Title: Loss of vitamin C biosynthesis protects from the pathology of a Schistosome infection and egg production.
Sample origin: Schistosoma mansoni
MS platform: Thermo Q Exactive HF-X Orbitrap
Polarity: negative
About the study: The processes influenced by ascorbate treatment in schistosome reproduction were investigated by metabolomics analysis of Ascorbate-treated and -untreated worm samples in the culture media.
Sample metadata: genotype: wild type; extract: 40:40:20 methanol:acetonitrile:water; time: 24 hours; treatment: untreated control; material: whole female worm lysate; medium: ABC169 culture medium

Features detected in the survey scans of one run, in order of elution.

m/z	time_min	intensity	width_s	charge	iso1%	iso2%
435.251	2.02	2.1e5	24	-	-	-
179.035	2.02	2.0e5	12	-	-	-
300.491	2.02	2.0e5	26	-	-	-
459.326	2.02	1.6e5	7	-	-	-
201.124	2.02	1.5e5	10	-	-	-
351.221	2.03	2.5e6	25	1	18	-
171.054	2.03	1.2e6	12	-	-	-
256.241	2.03	4.8e5	7	-	-	-
94.998	2.03	2.4e5	24	-	-	-
845.611	2.03	1.9e5	11	-	-	-
375.031	2.03	1.8e5	15	-	-	-
255.209	2.03	1.8e5	20	-	-	-
429.241	2.03	1.5e5	22	-	-	-
379.252	2.05	1.1e6	47	-	-	-
244.965	2.05	4.9e5	26	-	-	-
338.239	2.05	3.9e5	19	-	-	-
283.355	2.05	3.8e5	14	-	-	-
129.019	2.05	3.7e5	76	-	-	-
842.585	2.05	2.6e5	18	-	-	-
272.231	2.05	1.8e5	9	-	-	-
353.342	2.05	1.7e5	8	-	-	-
77.828	2.05	1.5e5	11	-	-	-
77.885	2.05	1.3e5	10	-	-	-
225.008	2.07	4.6e5	15	-	-	-
294.179	2.07	2.9e5	29	-	-	-
116.972	2.07	2.4e5	42	-	-	-
109.942	2.07	2.0e5	34	-	-	-
198.158	2.07	1.9e5	15	-	-	-
155.036	2.07	1.4e5	19	-	-	-
170.970	2.09	1.6e6	18	-	-	-
171.008	2.09	1.1e6	16	-	-	-
248.080	2.09	8.1e5	28	2	41	-
156.001	2.09	6.3e5	42	-	-	-
169.017	2.09	5.3e5	27	-	-	-
869.610	2.09	5.1e5	20	-	-	-
136.991	2.09	3.0e5	35	-	-	-
96.977	2.09	2.9e5	8	-	-	-
382.100	2.09	2.7e5	33	-	-	-
215.165	2.09	2.5e5	9	-	-	-
816.576	2.09	2.2e5	54	-	-	-
153.056	2.09	2.2e5	19	-	-	-
436.283	2.09	1.6e5	17	-	-	-
199.061	2.09	1.5e5	14	-	-	-
114.913	2.11	6.6e5	8	-	-	-
158.989	2.11	2.1e5	67	-	-	-
154.966	2.11	1.4e5	32	-	-	-
187.134	2.11	1.3e5	8	-	-	-
121.032	2.13	2.3e6	6	-	-	-
225.384	2.13	4.3e5	23	-	-	-
154.063	2.13	2.7e5	9	-	-	-
127.015	2.13	2.5e5	44	-	-	-
225.088	2.13	2.3e5	33	-	-	-
186.158	2.13	2.3e5	18	-	-	-
131.037	2.13	1.8e5	6	-	-	-
243.160	2.13	1.8e5	17	-	-	-
414.270	2.13	1.7e5	9	-	-	-
99.926	2.13	1.7e5	12	-	-	-
135.075	2.15	7.2e5	31	-	-	-
98.949	2.15	5.3e5	11	-	-	-
293.080	2.15	3.4e5	41	-	-	-
310.283	2.15	2.0e5	9	-	-	-
895.626	2.15	1.7e5	17	-	-	-
156.066	2.15	1.6e5	9	-	-	-
156.998	2.17	4.1e5	45	-	-	-
790.539	2.17	1.6e5	14	-	-	-
171.029	2.17	1.6e5	24	-	-	-
100.012	2.17	1.5e5	12	-	-	-
116.928	2.19	2.1e6	49	-	-	-
176.093	2.19	1.6e6	53	-	-	-
155.005	2.19	7.3e5	41	-	-	-
144.066	2.19	1.9e5	14	-	-	-
164.035	2.19	1.7e5	10	-	-	-
112.938	2.19	1.6e5	9	-	-	-
893.610	2.19	1.5e5	6	-	-	-
169.050	2.20	2.2e5	9	-	-	-
916.608	2.20	1.8e5	14	-	-	-
158.082	2.20	1.7e5	12	-	-	-
141.048	2.20	1.3e5	31	-	-	-
171.008	2.22	1.2e6	15	-	-	-
106.981	2.22	9.1e5	23	-	-	-
255.159	2.22	6.4e5	26	-	-	-
819.595	2.22	4.0e5	47	-	-	-
223.798	2.22	2.4e5	34	-	-	-
380.255	2.22	2.2e5	24	-	-	-
109.029	2.22	1.9e5	11	-	-	-
217.108	2.22	1.7e5	20	-	-	-
171.974	2.22	1.5e5	8	-	-	-
137.967	2.22	1.4e5	9	-	-	-
293.176	2.24	1.4e6	36	-	-	-
233.022	2.24	3.4e5	37	-	-	-
184.913	2.24	3.1e5	23	-	-	-
98.956	2.24	2.2e5	12	-	-	-
186.114	2.24	1.3e5	8	-	-	-
124.040	2.24	1.2e5	9	-	-	-
271.228	2.26	1.4e6	31	1	16	-
79.957	2.26	1.4e6	31	-	-	-
340.203	2.26	9.3e5	52	-	-	-
236.105	2.26	6.0e5	33	-	-	-
298.156	2.26	4.6e5	30	-	-	-
111.020	2.26	2.2e5	24	-	-	-
207.139	2.26	2.0e5	22	-	-	-
114.945	2.26	1.9e5	16	-	-	-
91.055	2.26	1.9e5	8	-	-	-
149.908	2.26	1.8e5	25	-	-	-
170.004	2.26	1.6e5	31	-	-	-
139.040	2.26	1.3e5	12	-	-	-
116.035	2.28	3.4e5	61	-	-	-
125.902	2.28	3.2e5	44	-	-	-
225.796	2.28	1.7e5	11	-	-	-
331.264	2.28	1.7e5	9	-	-	-
183.064	2.28	1.5e5	10	-	-	-
172.057	2.28	1.0e5	18	-	-	-
140.986	2.30	1.7e5	35	-	-	-
172.991	2.32	7.3e5	19	-	-	-
153.900	2.32	5.7e5	25	-	-	-
162.866	2.32	4.5e5	12	-	-	-
88.004	2.32	4.3e5	37	-	-	-
283.274	2.32	3.0e5	10	-	-	-
229.181	2.32	2.8e5	28	-	-	-
132.923	2.32	2.1e5	27	-	-	-
259.120	2.32	1.5e5	8	-	-	-
214.833	2.34	1.0e6	20	-	-	-
225.384	2.34	4.5e5	23	-	-	-
144.992	2.34	2.4e5	27	-	-	-
294.800	2.34	2.1e5	22	-	-	-
327.191	2.34	1.5e5	20	-	-	-
120.035	2.36	6.7e5	48	-	-	-
116.911	2.36	6.2e5	34	-	-	-
115.933	2.36	6.2e5	32	-	-	-
372.167	2.36	4.5e5	10	-	-	-
140.939	2.36	2.7e5	14	-	-	-
109.004	2.36	2.0e5	18	-	-	-
372.197	2.36	1.9e5	31	-	-	-
400.198	2.36	1.8e5	12	-	-	-
445.199	2.36	1.8e5	24	-	-	-
227.023	2.36	1.5e5	8	-	-	-
125.899	2.37	2.7e6	47	-	-	-
208.958	2.37	2.2e6	32	1	6	-
130.931	2.37	2.2e6	26	-	-	-
171.053	2.37	1.6e6	6	-	-	-
132.929	2.37	1.2e6	32	-	-	-
182.915	2.37	8.8e5	23	-	-	-
105.955	2.37	7.3e5	32	-	-	-
166.023	2.37	6.5e5	23	-	-	-
207.865	2.37	5.8e5	18	-	-	-
262.882	2.37	5.5e5	20	-	-	-
264.881	2.37	3.5e5	17	-	-	-
220.147	2.37	3.4e5	29	-	-	-
252.124	2.37	3.0e5	27	-	-	-
283.192	2.37	2.7e5	29	-	-	-
221.800	2.37	2.7e5	45	-	-	-
156.111	2.37	2.5e5	36	-	-	-
282.991	2.37	2.3e5	11	-	-	-
381.241	2.37	1.9e5	22	-	-	-
229.144	2.37	1.5e5	14	-	-	-
120.923	2.37	1.4e5	22	-	-	-
165.041	2.37	1.3e5	15	-	-	-
77.887	2.37	1.3e5	12	-	-	-
239.970	2.37	1.3e5	8	-	-	-
103.957	2.39	1.7e6	47	-	-	-
151.903	2.39	1.0e6	24	-	-	-
209.916	2.39	5.3e5	33	-	-	-
292.083	2.39	5.2e5	26	-	-	-
236.096	2.39	3.8e5	47	-	-	-
184.904	2.39	2.1e5	23	-	-	-
160.911	2.39	1.9e5	33	-	-	-
842.586	2.39	1.7e5	24	-	-	-
156.991	2.41	2.3e6	83	-	-	-
223.978	2.41	3.1e5	26	-	-	-
213.038	2.41	2.5e5	48	-	-	-
114.943	2.41	2.3e5	26	-	-	-
114.929	2.41	1.9e5	10	-	-	-
123.876	2.41	1.7e5	30	-	-	-
130.051	2.41	1.5e5	19	-	-	-
149.905	2.43	2.9e6	40	-	-	-
248.973	2.43	8.2e5	57	-	-	-
255.225	2.43	5.6e5	15	-	-	-
251.979	2.43	3.6e5	32	-	-	-
156.005	2.43	3.0e5	17	-	-	-
158.912	2.43	2.6e5	33	-	-	-
748.528	2.43	2.2e5	41	-	-	-
183.012	2.43	2.1e5	44	-	-	-
189.944	2.43	1.6e5	17	-	-	-
365.342	2.43	1.5e5	14	-	-	-
199.060	2.43	1.1e5	16	-	-	-
265.148	2.45	7.6e5	59	-	-	-
116.958	2.45	4.7e5	33	-	-	-
764.524	2.45	1.9e5	30	-	-	-
845.610	2.45	1.9e5	22	-	-	-
313.239	2.45	1.8e5	15	-	-	-
459.327	2.45	1.5e5	31	-	-	-
744.553	2.45	1.5e5	10	-	-	-
792.575	2.45	1.4e5	7	-	-	-
445.187	2.45	1.3e5	14	-	-	-
237.124	2.45	1.2e5	17	-	-	-
155.108	2.47	2.4e6	40	-	-	-
297.153	2.47	2.3e6	60	-	-	-
298.943	2.47	2.1e6	45	-	-	-
212.835	2.47	1.1e6	34	-	-	-
370.169	2.47	7.7e5	31	-	-	-
182.905	2.47	3.4e5	39	-	-	-
447.134	2.47	3.3e5	41	-	-	-
211.915	2.47	2.5e5	34	-	-	-
232.925	2.47	1.9e5	6	-	-	-
132.038	2.47	1.8e5	11	-	-	-
323.169	2.47	1.6e5	16	-	-	-
130.933	2.47	1.5e5	12	-	-	-
86.025	2.47	1.2e5	20	-	-	-
870.616	2.47	1.2e5	10	-	-	-
156.994	2.49	2.3e5	19	-	-	-
116.938	2.49	2.1e5	17	-	-	-
134.865	2.49	1.3e5	19	-	-	-
196.011	2.49	1.2e5	7	-	-	-
143.108	2.51	2.6e6	31	1	9	-
218.052	2.51	1.7e5	23	-	-	-
227.023	2.51	1.5e5	11	-	-	-
441.224	2.51	1.4e5	11	-	-	-
252.073	2.51	1.3e5	12	-	-	-
146.025	2.51	1.2e5	12	-	-	-
253.145	2.53	3.2e6	19	-	-	-
209.155	2.53	2.5e6	23	-	-	-
255.241	2.53	3.7e5	6	-	-	-
122.024	2.53	3.0e5	8	-	-	-
283.354	2.53	2.6e5	18	-	-	-
466.307	2.53	1.5e5	15	-	-	-
790.539	2.53	1.4e5	5	-	-	-
794.569	2.54	2.5e5	11	-	-	-
723.516	2.54	2.3e5	17	-	-	-
169.048	2.54	1.8e5	17	-	-	-
118.992	2.54	1.5e5	9	-	-	-
162.982	2.56	3.2e5	20	-	-	-
130.957	2.56	1.5e5	15	-	-	-
175.061	2.56	1.4e5	16	-	-	-
179.989	2.58	3.8e5	39	-	-	-
307.065	2.58	2.2e5	15	-	-	-
287.143	2.58	1.4e5	12	-	-	-
221.139	2.58	1.3e5	9	-	-	-
210.158	2.60	4.0e5	7	-	-	-
283.177	2.60	2.0e5	8	-	-	-
109.029	2.60	1.4e5	10	-	-	-
169.051	2.60	1.4e5	7	-	-	-
225.186	2.60	1.3e5	10	-	-	-
83.050	2.62	1.9e6	27	-	-	-
312.172	2.62	1.4e6	57	-	-	-
259.109	2.62	1.1e6	16	-	-	-
240.970	2.62	9.8e5	92	-	-	-
254.148	2.62	4.7e5	17	-	-	-
151.902	2.62	4.6e5	37	-	-	-
722.513	2.62	4.2e5	22	-	-	-
239.140	2.62	2.5e5	10	-	-	-
127.015	2.62	2.3e5	8	-	-	-
310.174	2.62	2.0e5	16	-	-	-
100.012	2.62	1.9e5	9	-	-	-
249.032	2.62	1.6e5	9	-	-	-
767.542	2.62	1.5e5	6	-	-	-
131.037	2.62	1.5e5	16	-	-	-
128.043	2.64	3.9e5	32	-	-	-
398.200	2.64	3.6e5	8	-	-	-
140.939	2.64	2.4e5	8	-	-	-
272.119	2.64	1.3e5	6	-	-	-
112.985	2.66	1.3e6	12	-	-	-
116.911	2.66	5.7e5	35	-	-	-
274.125	2.66	2.4e5	6	-	-	-
482.294	2.66	1.8e5	9	-	-	-
205.867	2.68	3.2e6	9	-	-	-
203.869	2.68	3.0e6	9	-	-	-
127.897	2.68	1.5e6	47	-	-	-
114.913	2.68	1.2e6	17	-	-	-
116.930	2.68	1.0e6	5	-	-	-
114.939	2.68	7.2e5	5	-	-	-
238.877	2.68	5.3e5	8	-	-	-
236.879	2.68	5.2e5	9	-	-	-
148.950	2.68	3.4e5	8	-	-	-
285.207	2.68	3.1e5	14	-	-	-
273.127	2.70	2.2e6	11	-	-	-
114.959	2.70	1.5e6	8	-	-	-
309.171	2.70	1.1e6	25	-	-	-
114.934	2.70	8.2e5	5	-	-	-
116.958	2.70	7.3e5	5	-	-	-
249.981	2.70	7.1e5	32	-	-	-
277.123	2.70	6.9e5	8	-	-	-
216.831	2.70	5.1e5	3	-	-	-
759.566	2.70	4.7e5	5	-	-	-
215.129	2.70	4.5e5	9	-	-	-
122.025	2.70	3.4e5	9	-	-	-
215.960	2.70	2.7e5	6	-	-	-
114.944	2.70	2.4e5	6	-	-	-
243.124	2.70	2.2e5	8	-	-	-
123.928	2.70	2.0e5	31	-	-	-
185.118	2.71	2.2e6	11	-	-	-
151.040	2.71	1.4e6	8	-	-	-
245.032	2.71	1.4e6	6	-	-	-
282.207	2.71	1.3e6	6	-	-	-
227.129	2.71	1.1e6	5	-	-	-
215.165	2.71	8.2e5	10	-	-	-
332.676	2.71	6.3e5	5	-	-	-
246.024	2.71	5.6e5	6	-	-	-
229.144	2.71	3.7e5	6	-	-	-
127.076	2.73	2.8e6	6	-	-	-
508.340	2.73	2.7e6	6	1	39	-
580.362	2.73	2.5e6	6	-	-	-
159.102	2.73	2.1e6	7	-	-	-
215.093	2.73	2.0e6	6	-	-	-
167.071	2.73	1.3e6	11	-	-	-
327.181	2.73	1.2e6	9	-	-	-
177.092	2.73	1.2e6	5	-	-	-
153.056	2.73	1.2e6	8	-	-	-
221.082	2.73	1.2e6	5	-	-	-
325.166	2.73	9.5e5	6	-	-	-
608.393	2.73	9.3e5	9	-	-	-
277.156	2.73	8.3e5	6	-	-	-
278.115	2.73	4.2e5	7	-	-	-
249.078	2.75	2.8e6	10	-	-	-
163.076	2.75	2.6e6	6	-	-	-
225.384	2.75	2.4e6	6	-	-	-
199.098	2.75	2.3e6	7	-	-	-
692.360	2.75	2.2e6	5	-	-	-
157.087	2.75	2.0e6	22	-	-	-
909.550	2.75	1.5e6	5	-	-	-
300.491	2.75	1.3e6	6	-	-	-
169.087	2.75	1.3e6	6	-	-	-
498.289	2.75	1.3e6	7	-	-	-
77.831	2.75	1.1e6	7	-	-	-
96.960	2.75	9.5e5	7	-	-	-
141.019	2.75	7.3e5	10	-	-	-
89.514	2.75	6.1e5	6	-	-	-
149.061	2.77	3.2e6	6	-	-	-
281.060	2.77	2.8e6	6	-	-	-
861.550	2.77	2.0e6	6	-	-	-
195.066	2.77	2.0e6	6	-	-	-
241.072	2.77	2.0e6	5	-	-	-
242.176	2.77	1.5e6	5	-	-	-
863.565	2.77	1.5e6	7	-	-	-
81.953	2.77	1.3e6	5	-	-	-
166.023	2.77	1.2e6	16	-	-	-
113.061	2.77	1.2e6	11	-	-	-
80.965	2.77	1.2e6	5	-	-	-
269.104	2.77	9.7e5	7	-	-	-
77.887	2.77	9.7e5	5	-	-	-
173.045	2.77	8.5e5	31	-	-	-
140.951	2.77	7.1e5	6	-	-	-
93.035	2.77	6.6e5	9	-	-	-
154.087	2.77	5.9e5	11	-	-	-
91.055	2.77	5.4e5	12	-	-	-
836.546	2.79	3.1e6	6	1	62	-
506.325	2.79	2.9e6	6	1	27	-
834.530	2.79	2.5e6	6	1	76	-
452.278	2.79	2.1e6	6	-	-	-
131.071	2.79	1.6e6	31	-	-	-
386.146	2.79	1.3e6	7	-	-	-
658.409	2.79	1.0e6	7	-	-	-
151.076	2.79	1.0e6	8	-	-	-
307.112	2.79	9.3e5	27	-	-	-
126.017	2.79	8.8e5	96	-	-	-
497.167	2.79	8.2e5	9	-	-	-
450.298	2.79	7.9e5	7	-	-	-
630.377	2.79	7.6e5	11	-	-	-
77.853	2.79	3.3e5	11	-	-	-
365.013	2.81	2.4e6	6	-	-	-
253.015	2.81	1.6e6	7	-	-	-
329.047	2.81	8.7e5	5	-	-	-
145.050	2.83	7.2e5	47	-	-	-
211.005	2.83	5.0e5	6	-	-	-
409.236	2.83	3.5e5	9	-	-	-
135.016	2.85	2.4e6	14	-	-	-
135.042	2.85	1.5e6	18	-	-	-
96.977	2.85	4.4e5	3	-	-	-
241.083	2.85	4.2e5	6	-	-	-
244.965	2.85	4.1e5	35	-	-	-
135.036	2.85	3.9e5	24	-	-	-
187.061	2.85	3.4e5	22	-	-	-
199.038	2.85	3.1e5	36	-	-	-
208.958	2.85	2.4e5	9	-	-	-
153.067	2.85	2.3e5	16	-	-	-
179.092	2.87	6.4e5	15	-	-	-
135.035	2.87	5.3e5	7	-	-	-
203.093	2.87	5.1e5	32	-	-	-
78.959	2.87	3.2e5	18	-	-	-
161.045	2.87	2.6e5	31	-	-	-
309.280	2.87	2.2e5	15	-	-	-
94.995	2.87	1.4e5	37	-	-	-
114.020	2.88	3.0e5	41	-	-	-
105.019	2.88	1.6e5	8	-	-	-
172.106	2.88	1.4e5	8	-	-	-
197.155	2.88	1.4e5	11	-	-	-
95.980	2.90	7.2e5	39	-	-	-
192.067	2.90	5.4e5	81	-	-	-
840.575	2.90	3.7e5	18	-	-	-
72.993	2.90	2.6e5	24	-	-	-
96.009	2.90	2.5e5	22	-	-	-
255.309	2.90	2.3e5	35	-	-	-
199.061	2.90	2.2e5	6	-	-	-
437.267	2.90	2.2e5	17	-	-	-
131.035	2.92	3.1e6	9	-	-	-
135.048	2.92	2.2e6	9	-	-	-
218.103	2.92	1.7e6	43	-	-	-
249.136	2.92	7.0e5	16	-	-	-
106.981	2.92	5.7e5	7	-	-	-
135.054	2.92	4.5e5	14	-	-	-
196.065	2.92	4.5e5	32	-	-	-
